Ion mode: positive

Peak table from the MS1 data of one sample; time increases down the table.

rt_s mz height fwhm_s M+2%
236 447.089 7.4e1 3 -
237 625.154 2.8e1 3 -
238 640.268 7.7e1 3 -
238 365.143 3.8e1 2 -
238 130.967 3.5e1 7 -
238 141.957 2.6e1 16 -
239 557.261 7.9e1 4 -
239 175.148 6.8e1 3 -
239 583.161 2.8e1 6 -
239 635.299 2.4e1 4 -
240 128.952 3.8e1 8 -
240 632.293 3.1e1 4 -
241 610.263 6.4e1 4 -
241 409.192 3.5e1 3 -
242 209.152 7.6e1 3 -
242 191.144 4.3e1 2 -
242 186.956 2.4e1 8 -
242 403.252 4.2e1 3 -
242 417.232 2.4e1 3 -
243 272.112 6.4e1 2 -
243 416.229 4.3e1 4 -
243 127.077 4.1e1 3 -
243 437.215 3.3e1 3 -
243 665.079 3.2e1 5 -
243 592.100 3.2e1 2 -
244 1151.277 8.4e1 2 -
244 433.108 6.7e1 3 -
244 618.066 4.8e1 2 -
244 664.071 3.8e1 3 -
245 956.130 8.7e1 3 -
245 1295.176 6.7e1 3 -
245 434.013 7.9e1 3 -
245 1070.115 6.3e1 2 -
245 1294.191 4.7e1 3 -
245 1409.198 3.2e1 3 -
245 701.108 3.2e1 3 -
245 481.977 2.9e1 4 -
246 304.163 6.7e1 2 -
246 361.051 6.3e1 2 -
246 293.065 5.7e1 2 -
246 613.143 3.4e1 4 -
246 593.148 2.1e1 3 -
247 610.262 7.2e1 6 -
247 840.084 5.2e1 2 -
247 592.248 2.5e1 5 -
247 151.039 5.9e1 3 -
248 159.104 4.8e1 3 -
248 130.965 3.0e1 3 -
249 773.190 6.5e1 3 -
249 375.128 4.8e1 3 -
249 691.641 4.5e1 2 -
249 956.130 3.1e1 4 -
249 883.415 2.3e1 3 -
249 619.069 6.1e1 4 -
249 591.609 3.2e1 4 -
250 618.061 8.8e1 5 -
250 603.110 4.4e1 5 -
250 1749.371 3.5e1 4 -
250 592.260 2.7e1 4 -
250 330.543 2.5e1 6 -
250 1154.305 2.4e1 2 -
250 584.114 2.4e1 3 -
250 956.121 2.2e1 4 -
250 592.112 6.2e1 4 -
250 659.084 2.7e1 5 -
251 664.070 6.0e1 3 -
251 130.968 3.2e1 4 -
251 463.210 2.2e1 4 -
252 181.051 7.4e1 2 -
252 375.127 4.6e1 4 -
252 563.208 4.5e1 3 -
252 409.209 2.8e1 3 -
252 199.059 2.2e1 3 -
252 159.103 4.9e1 3 -
252 337.060 2.1e1 5 -
253 128.953 3.6e1 3 -
253 581.153 3.0e1 7 -
253 484.234 2.4e1 3 -
253 177.054 3.4e1 3 -
254 493.127 8.7e1 3 -
255 361.146 3.9e1 3 -
255 237.190 9.2e1 3 -
257 619.141 3.7e1 4 -
257 1214.297 2.2e1 4 -
257 1189.319 9.2e1 3 -
257 596.396 7.0e1 3 -
257 435.116 5.8e1 4 -
257 1838.419 5.2e1 3 -
258 1060.506 7.4e1 2 -
258 536.229 6.2e1 4 -
258 1836.398 6.2e1 3 -
258 636.239 8.6e1 3 -
258 618.150 7.8e1 4 -
258 633.122 4.7e1 6 -
258 1246.262 2.5e1 4 -
259 529.037 3.6e1 4 -
259 435.216 2.9e1 6 -
260 279.168 6.3e1 3 -
260 128.953 3.2e1 8 -
261 158.963 5.7e1 9 -
261 817.214 2.5e1 3 -
261 359.232 2.3e1 4 -
261 579.167 5.4e1 4 -
261 608.959 3.2e1 3 -
262 741.195 8.4e1 5 -
262 742.189 3.2e1 4 -
262 186.955 2.1e1 10 -
263 536.220 6.3e1 9 -
263 355.103 4.2e1 3 -
263 147.044 2.5e1 3 -
263 472.030 2.3e1 2 -
263 105.034 8.4e1 3 -
263 337.056 7.2e1 4 -
263 1567.318 3.8e1 2 -
263 613.162 2.6e1 5 -
263 427.030 2.1e1 3 -
264 755.182 7.4e1 3 -
264 772.202 3.8e1 3 -
264 795.156 2.8e1 5 -
264 1381.377 6.7e1 2 -
264 1544.392 4.6e1 3 -
264 143.108 2.3e1 3 -
265 791.187 8.2e1 4 -
265 1573.411 6.6e1 3 -
265 1413.378 5.1e1 2 -
265 373.236 4.5e1 5 -
265 1575.410 3.3e1 3 -
266 373.243 5.5e1 5 -
266 1305.267 4.6e1 3 -
266 657.165 3.2e1 5 -
266 872.500 3.2e1 3 -
266 1466.284 2.9e1 4 -
266 1435.340 2.6e1 2 -
266 801.177 5.3e1 4 -
266 785.184 5.2e1 3 -
266 840.114 3.8e1 4 -
266 841.122 3.7e1 4 -
266 631.194 2.9e1 3 -
267 219.097 4.4e1 3 -
268 796.405 2.6e1 3 -
268 209.079 2.6e1 4 -
269 611.155 6.6e1 8 -
269 235.183 2.7e1 11 -
269 141.958 2.1e1 7 -
269 496.217 7.2e1 2 -
269 736.740 6.2e1 4 -
270 593.150 6.6e1 5 -
270 536.226 4.3e1 3 -
271 374.228 5.5e1 3 -
271 597.159 4.6e1 4 -
271 577.149 6.5e1 7 -
272 332.216 8.5e1 4 -
272 654.131 5.1e1 3 -
272 201.122 2.9e1 4 -
272 715.134 7.6e1 3 -
272 141.962 2.8e1 5 -
274 496.217 7.6e1 3 -
274 711.160 4.3e1 3 -
274 637.183 2.7e1 3 -
275 128.952 4.3e1 25 -
275 610.183 3.3e1 3 -
275 962.295 2.9e1 3 -
275 756.334 2.2e1 4 -
276 302.208 5.4e1 3 -
276 612.163 2.2e1 6 -
276 461.758 6.1e1 3 -
277 130.969 3.8e1 5 -
277 607.176 3.0e1 4 -
278 767.164 5.8e1 5 -
278 363.135 5.1e1 3 -
278 481.229 2.8e1 5 -
278 434.014 2.3e1 2 -
279 233.081 7.5e1 2 -
279 437.998 2.4e1 3 -
279 358.138 7.5e1 3 -
280 137.060 6.1e1 4 -
280 539.227 3.9e1 2 -
280 468.228 3.4e1 3 -
280 553.240 2.5e1 3 -
280 779.170 2.4e1 5 -
281 667.185 3.7e1 4 -
281 165.055 3.7e1 4 -
281 148.048 3.1e1 2 -
282 613.328 2.7e1 4 -
282 561.162 2.1e1 3 -
282 111.019 4.0e1 26 -
282 584.242 3.2e1 2 -
282 141.962 2.7e1 4 -
283 445.112 3.3e1 3 -
283 485.100 3.6e1 4 -
284 831.234 7.9e1 3 -
284 451.120 4.3e1 3 -
284 735.894 3.5e1 3 -
286 344.253 5.0e1 4 -
286 699.061 2.1e1 3 -
286 479.119 7.2e1 5 -
286 128.953 3.9e1 6 -
287 787.213 3.1e1 6 -
288 113.962 4.2e1 6 -
289 158.962 8.0e1 19 -
289 186.955 2.3e1 3 -
290 624.285 4.8e1 3 -
290 141.958 3.3e1 8 -
290 147.043 7.3e1 3 -
290 678.083 3.1e1 3 -
290 761.384 3.0e1 3 -
291 1601.432 9.3e1 3 -
291 854.127 6.9e1 3 -
291 1654.349 3.9e1 3 -
291 817.224 2.8e1 4 -
291 177.055 8.8e1 4 -
291 813.175 3.4e1 4 -
292 763.186 8.9e1 4 -
292 1564.366 5.3e1 3 -
292 1624.367 4.7e1 3 -
292 1626.361 4.4e1 4 -
292 783.173 2.3e1 5 -
292 195.064 2.3e1 4 -
292 209.156 2.2e1 2 -
292 1263.338 8.5e1 3 -
292 1597.340 3.3e1 4 -
292 787.198 2.8e1 3 -
292 1593.402 2.2e1 4 -
293 1594.341 9.0e1 4 -
293 770.193 7.7e1 3 -
293 1597.369 3.6e1 4 -
293 1566.368 3.2e1 5 -
293 799.172 3.0e1 5 -
293 405.075 2.1e1 5 -
293 1563.393 5.0e1 4 -
293 785.189 4.7e1 4 -
294 797.660 4.4e1 4 -
294 413.058 2.2e1 5 -
294 946.281 4.1e1 2 -
294 547.124 2.7e1 4 -
295 663.309 2.4e1 3 -
296 851.253 5.6e1 3 -
296 175.147 3.3e1 2 -
297 207.065 6.4e1 3 -
297 389.137 3.8e1 3 -
297 225.073 3.0e1 3 -
297 717.206 6.8e1 4 -
297 596.289 2.3e1 3 -
298 579.169 6.5e1 5 -
298 581.146 6.0e1 2 -
298 789.173 2.1e1 5 -
298 182.190 7.9e1 4 -
298 355.113 7.7e1 4 -
299 624.271 5.4e1 7 -
299 625.177 3.9e1 4 -
299 475.209 2.3e1 4 -
300 700.188 5.1e1 3 -
300 596.169 4.5e1 3 -
301 610.260 2.5e1 3 -
301 515.185 8.8e1 2 -
301 510.233 4.9e1 3 -
301 189.091 4.9e1 4 -
301 649.250 2.8e1 4 -
302 209.152 5.4e1 3 -
302 661.177 5.1e1 3 -
302 493.138 3.6e1 5 -
303 656.192 5.8e1 3 -
303 596.274 3.9e1 4 -
304 341.137 2.7e1 4 -
304 131.085 2.2e1 3 -
305 599.139 4.9e1 3 -
306 470.261 5.8e1 2 -
306 289.098 3.6e1 4 -
307 442.223 7.2e1 3 -
307 127.038 4.6e1 3 -
307 479.117 4.0e1 3 -
307 177.057 2.3e1 5 -
308 763.202 4.7e1 3 -
308 358.272 3.7e1 4 -
308 553.250 2.5e1 3 -
309 787.201 8.0e1 4 -
309 875.256 2.7e1 4 -
310 793.192 4.8e1 4 -
311 588.323 6.6e1 3 -
311 640.188 4.4e1 4 -
311 641.204 2.4e1 3 -
311 799.180 5.9e1 5 -
311 655.177 4.6e1 6 -
312 503.186 5.8e1 3 -
312 550.249 2.7e1 4 -
313 477.285 3.9e1 4 -
313 186.957 2.8e1 26 -
313 509.144 2.2e1 3 -
314 209.155 2.1e1 3 -
314 463.125 4.1e1 2 -
314 130.964 3.5e1 5 -
315 401.155 5.3e1 6 -
315 105.033 3.5e1 3 -
315 123.042 2.5e1 3 -
315 777.244 2.5e1 4 -
315 550.237 3.4e1 7 -
316 857.167 2.2e1 3 -
317 1351.307 3.6e1 3 -
317 773.225 3.2e1 2 -
318 525.120 5.1e1 5 -
318 1017.255 4.0e1 3 -
318 311.148 2.3e1 3 -
318 983.227 2.2e1 3 -
318 1007.241 8.7e1 4 -
318 522.251 8.5e1 3 -
318 588.079 7.7e1 5 42
318 757.197 7.0e1 4 -
318 1530.290 6.2e1 4 -
318 469.041 4.9e1 4 -
318 633.085 2.6e1 4 -
319 955.246 7.6e1 2 -
319 592.052 5.7e1 5 -
320 565.162 3.1e1 4 -
320 948.462 2.1e1 3 -
321 845.209 6.4e1 5 -
321 351.067 6.3e1 3 -
321 507.109 4.2e1 4 -
321 802.226 2.2e1 3 -
322 195.137 6.6e1 3 -
323 186.955 2.9e1 10 -
323 741.217 2.6e1 3 -
324 185.111 2.5e1 3 -
324 835.261 7.7e1 4 44
325 520.231 7.6e1 8 -
325 667.181 2.8e1 4 -
326 186.959 3.4e1 7 -
326 721.063 2.8e1 3 -
327 775.205 5.5e1 3 -
328 771.231 5.5e1 4 -
328 685.174 3.0e1 4 -
328 491.116 6.2e1 2 -
328 741.203 2.9e1 3 -
328 681.192 2.8e1 4 -
329 392.255 5.1e1 3 -
329 283.158 4.8e1 4 -
329 175.147 7.4e1 3 -
329 128.951 4.7e1 25 -
330 509.138 3.8e1 5 -
330 625.182 2.2e1 8 -
330 740.247 2.1e1 5 -
331 771.205 5.0e1 4 -
331 736.211 2.4e1 3 -
332 772.231 3.7e1 4 -
332 177.055 2.2e1 9 -
332 760.204 8.7e1 4 -
332 671.195 7.2e1 4 -
332 711.191 6.9e1 6 -
332 491.121 6.0e1 4 -
332 649.272 5.2e1 2 -
332 285.169 5.0e1 4 -
332 714.204 4.5e1 3 -
332 447.224 2.2e1 3 -
333 141.960 3.8e1 41 -
333 793.206 2.5e1 3 -
334 835.266 8.7e1 3 -
334 557.160 5.5e1 3 -
334 112.016 2.1e1 5 -
334 715.189 7.8e1 4 -
334 635.286 4.9e1 3 -
334 666.210 2.9e1 4 -
334 713.224 2.6e1 3 -
335 433.237 5.0e1 3 -
335 186.955 2.7e1 3 -
338 741.223 5.7e1 5 -
338 743.220 2.1e1 4 -
338 468.239 6.6e1 4 -
339 997.289 2.6e1 7 -
340 429.111 5.7e1 4 -
341 743.248 3.7e1 5 -
341 111.984 2.2e1 7 -
342 589.152 4.7e1 3 -
342 741.195 5.6e1 3 -
342 659.160 5.5e1 3 -
342 739.187 5.0e1 3 -
342 742.211 3.1e1 4 -
342 765.218 2.3e1 3 -
343 711.190 8.1e1 3 -
344 113.964 5.3e1 53 -
344 580.133 3.4e1 4 -
344 285.168 2.8e1 5 -
346 461.203 3.5e1 4 -
347 330.073 5.7e1 5 -
347 141.964 2.7e1 3 -
348 1428.976 4.0e1 4 -
348 1001.288 2.6e1 3 -
349 407.169 2.6e1 3 -
350 468.231 3.1e1 3 -
350 141.957 3.3e1 4 -
350 719.198 2.9e1 4 -
351 759.202 8.5e1 4 -
351 1544.394 5.5e1 4 -
352 227.024 3.4e1 3 -
354 139.038 6.1e1 3 -
354 775.209 5.4e1 3 -
354 121.028 3.8e1 4 -
355 237.953 3.7e1 5 -
355 832.225 2.5e1 3 -
355 831.237 7.3e1 4 -
355 527.159 3.8e1 5 -
356 341.136 2.7e1 4 -
